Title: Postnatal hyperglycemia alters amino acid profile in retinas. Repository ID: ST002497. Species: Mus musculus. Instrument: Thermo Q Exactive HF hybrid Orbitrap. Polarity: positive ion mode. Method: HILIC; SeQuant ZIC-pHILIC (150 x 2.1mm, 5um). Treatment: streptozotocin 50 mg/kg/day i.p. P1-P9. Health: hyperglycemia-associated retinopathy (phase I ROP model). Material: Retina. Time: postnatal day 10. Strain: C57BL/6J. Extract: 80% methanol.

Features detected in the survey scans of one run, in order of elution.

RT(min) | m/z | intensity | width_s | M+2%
11.04 | 100.530 | 1.9e5 | 24 | -
11.06 | 136.048 | 3.7e5 | 6 | -
11.06 | 628.313 | 2.8e5 | 21 | -
11.06 | 115.404 | 1.9e5 | 22 | -
11.06 | 78.267 | 1.7e5 | 19 | -
11.09 | 115.051 | 4.1e5 | 10 | -
11.09 | 226.193 | 2.2e5 | 24 | -
11.09 | 102.128 | 2.2e5 | 38 | -
11.11 | 272.079 | 2.7e5 | 23 | -
11.11 | 361.165 | 1.7e5 | 9 | -
11.13 | 90.092 | 3.5e5 | 14 | -
11.16 | 87.079 | 4.3e5 | 5 | -
11.16 | 125.995 | 3.4e5 | 6 | -
11.16 | 251.069 | 1.9e5 | 14 | -
11.16 | 192.050 | 1.4e5 | 6 | -
11.18 | 190.118 | 3.8e5 | 12 | -
11.21 | 157.074 | 2.5e5 | 22 | -
11.21 | 507.121 | 1.3e5 | 7 | -
11.21 | 95.061 | 1.2e5 | 26 | -
11.21 | 95.013 | 1.1e5 | 17 | -
11.23 | 427.068 | 2.5e5 | 9 | -
11.23 | 465.099 | 2.3e5 | 9 | -
11.23 | 118.079 | 2.2e5 | 18 | -
11.23 | 536.089 | 1.5e5 | 8 | -
11.23 | 444.095 | 9.3e4 | 7 | -
11.23 | 310.258 | 8.4e4 | 32 | -
11.26 | 174.087 | 3.3e5 | 33 | -
11.26 | 552.084 | 2.6e5 | 8 | -
11.26 | 367.149 | 2.3e5 | 17 | -
11.26 | 473.120 | 1.5e5 | 8 | -
11.29 | 252.035 | 3.4e5 | 8 | -
11.29 | 147.011 | 3.0e5 | 10 | -
11.29 | 251.107 | 2.6e5 | 16 | -
11.29 | 398.033 | 2.6e5 | 17 | -
11.29 | 163.133 | 1.8e5 | 6 | -
11.29 | 111.025 | 1.3e5 | 17 | -
11.29 | 198.089 | 1.1e5 | 11 | -
11.29 | 111.056 | 1.1e5 | 12 | -
11.29 | 110.090 | 1.1e5 | 14 | -
11.32 | 250.964 | 3.6e5 | 13 | -
11.32 | 469.076 | 2.9e5 | 13 | -
11.32 | 395.073 | 2.4e5 | 14 | -
11.32 | 146.060 | 1.9e5 | 14 | -
11.32 | 523.048 | 1.7e5 | 16 | -
11.32 | 737.097 | 1.6e5 | 17 | -
11.32 | 808.149 | 1.5e5 | 13 | -
11.32 | 167.009 | 1.4e5 | 17 | -
11.32 | 143.017 | 1.4e5 | 19 | -
11.32 | 127.991 | 1.3e5 | 16 | -
11.32 | 893.136 | 1.2e5 | 7 | -
11.32 | 164.085 | 9.7e4 | 10 | -
11.32 | 255.028 | 9.1e4 | 9 | -
11.35 | 643.107 | 4.8e5 | 13 | -
11.35 | 147.141 | 4.5e5 | 13 | -
11.35 | 506.126 | 4.0e5 | 14 | -
11.35 | 111.027 | 3.0e5 | 13 | -
11.35 | 683.135 | 2.6e5 | 13 | -
11.35 | 860.116 | 2.5e5 | 13 | -
11.35 | 295.026 | 2.1e5 | 13 | -
11.35 | 558.120 | 1.9e5 | 7 | -
11.35 | 130.103 | 1.9e5 | 11 | -
11.35 | 594.091 | 1.9e5 | 7 | -
11.35 | 125.071 | 1.5e5 | 24 | -
11.35 | 439.074 | 1.5e5 | 11 | -
11.35 | 236.041 | 1.0e5 | 9 | -
11.35 | 362.051 | 9.5e4 | 9 | -
11.35 | 84.073 | 5.4e4 | 15 | -
11.38 | 751.096 | 4.8e5 | 13 | -
11.38 | 876.110 | 3.6e5 | 11 | -
11.38 | 772.151 | 3.4e5 | 12 | -
11.38 | 146.584 | 2.7e5 | 17 | -
11.38 | 768.122 | 2.4e5 | 11 | -
11.38 | 151.053 | 2.3e5 | 14 | -
11.38 | 147.571 | 2.3e5 | 22 | -
11.38 | 543.175 | 1.8e5 | 15 | -
11.38 | 753.092 | 1.7e5 | 9 | -
11.38 | 143.079 | 1.4e5 | 13 | -
11.38 | 719.106 | 1.4e5 | 9 | -
11.38 | 167.087 | 1.2e5 | 11 | -
11.38 | 128.044 | 1.2e5 | 14 | -
11.38 | 126.413 | 1.1e5 | 14 | -
11.38 | 454.094 | 1.1e5 | 13 | -
11.38 | 124.087 | 9.5e4 | 7 | -
11.38 | 312.053 | 8.9e4 | 16 | -
11.38 | 233.059 | 8.4e4 | 11 | -
11.38 | 588.307 | 6.2e4 | 19 | -
11.42 | 84.059 | 4.3e5 | 12 | -
11.42 | 219.097 | 3.9e5 | 17 | -
11.42 | 125.971 | 2.6e5 | 13 | -
11.42 | 897.164 | 2.0e5 | 15 | -
11.42 | 179.048 | 2.0e5 | 17 | -
11.42 | 631.141 | 1.8e5 | 9 | -
11.42 | 112.040 | 1.6e5 | 13 | -
11.42 | 146.124 | 1.6e5 | 13 | -
11.42 | 273.018 | 1.0e5 | 19 | -
11.42 | 308.187 | 1.0e5 | 14 | -
11.42 | 304.161 | 9.8e4 | 14 | -
11.44 | 126.099 | 4.7e5 | 19 | -
11.44 | 125.945 | 4.4e5 | 19 | -
11.44 | 129.021 | 2.1e5 | 19 | -
